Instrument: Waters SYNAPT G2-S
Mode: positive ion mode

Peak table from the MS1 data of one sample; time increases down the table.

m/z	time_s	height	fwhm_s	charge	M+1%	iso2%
1050.630	790	3.8e3	6	-	-	-
1050.690	790	3.8e3	7	-	-	-
982.064	790	3.8e3	8	-	-	-
1165.950	790	3.6e3	6	2	204	-
1166.639	790	3.6e3	6	-	-	-
984.591	790	3.6e3	5	-	-	-
1168.761	790	3.2e3	6	1	100	-
1036.584	790	3.2e3	6	-	-	-
1169.825	790	3.2e3	6	-	-	-
1038.957	790	3.1e3	6	3	216	-
935.762	790	3.1e3	6	-	-	-
982.012	790	3.1e3	5	-	-	-
936.212	790	3.1e3	5	-	-	-
1168.956	790	2.9e3	5	-	-	-
1112.426	790	2.9e3	6	-	-	-
985.327	790	2.8e3	5	-	-	-
1181.516	790	2.6e3	6	-	-	-
1166.700	790	2.6e3	7	-	-	-
1100.011	790	2.5e3	8	-	-	-
1040.901	790	2.4e3	7	-	-	-
1040.958	790	2.4e3	5	-	-	-
888.823	790	2.3e3	7	-	-	-
1168.388	790	2.1e3	6	-	-	-
1100.129	792	8.2e3	5	1	61	-
1166.202	792	7.9e3	7	-	-	-
1169.387	792	7.4e3	6	-	-	-
1036.567	792	7.3e3	6	3	145	-
933.162	792	7.2e3	6	-	-	-
1101.068	792	6.9e3	5	1	36	-
984.851	792	6.3e3	7	1	95	-
1107.426	792	6.1e3	6	-	-	-
933.211	792	5.7e3	6	-	-	-
933.264	792	5.6e3	6	-	-	-
1101.011	792	5.3e3	6	-	-	-
936.414	792	4.5e3	6	-	-	-
1036.513	792	4.4e3	6	3	244	-
936.510	792	4.4e3	6	-	-	-
935.503	792	4.1e3	6	-	-	-
1050.573	792	3.9e3	7	-	-	-
1100.844	792	3.7e3	4	-	-	-
1169.699	792	3.7e3	7	2	215	-
936.109	792	3.4e3	6	2	108	-
1039.394	792	3.3e3	8	3	196	-
982.698	792	3.1e3	5	-	-	-
935.461	792	3.1e3	6	-	-	-
982.591	792	3.0e3	7	-	-	-
1112.024	792	3.0e3	4	-	-	-
995.388	792	2.8e3	7	-	-	-
935.808	792	2.6e3	5	2	147	-
1039.008	792	2.3e3	6	3	281	-
113.964	793	6.4e3	14	-	-	-
1050.405	793	3.1e3	6	3	109	-
246.862	793	2.5e3	10	-	-	-
984.270	794	6.9e3	7	-	-	-
985.225	794	6.3e3	8	-	-	-
141.959	794	3.3e3	17	-	-	-
116.975	794	2.3e3	17	-	-	-
160.965	795	1.6e3	15	-	-	-
144.992	796	1.5e3	12	-	-	-
115.966	797	7.2e2	9	-	-	-
347.818	797	5.7e2	4	-	-	-
276.885	799	5.4e2	12	-	-	-
275.888	800	4.4e2	13	-	-	-
277.890	801	4.7e2	10	-	-	-
159.957	802	1.2e3	29	-	-	-
116.951	804	5.1e2	17	-	-	-
209.939	804	4.0e2	14	-	-	-
137.988	805	1.6e3	26	-	-	-
392.813	805	4.2e2	20	-	-	-
258.886	806	4.1e2	17	-	-	-
262.857	806	4.0e2	10	-	-	-
158.962	808	4.1e2	29	-	-	-
142.967	809	4.4e2	10	-	-	-
195.912	811	6.3e2	40	-	-	-
112.956	811	4.2e2	31	-	-	-
130.967	813	4.7e2	19	-	-	-
173.984	818	4.0e2	11	-	-	-
102.013	820	4.7e2	44	-	-	-
130.967	828	4.3e2	20	-	-	-
141.959	870	4.9e2	27	-	-	-
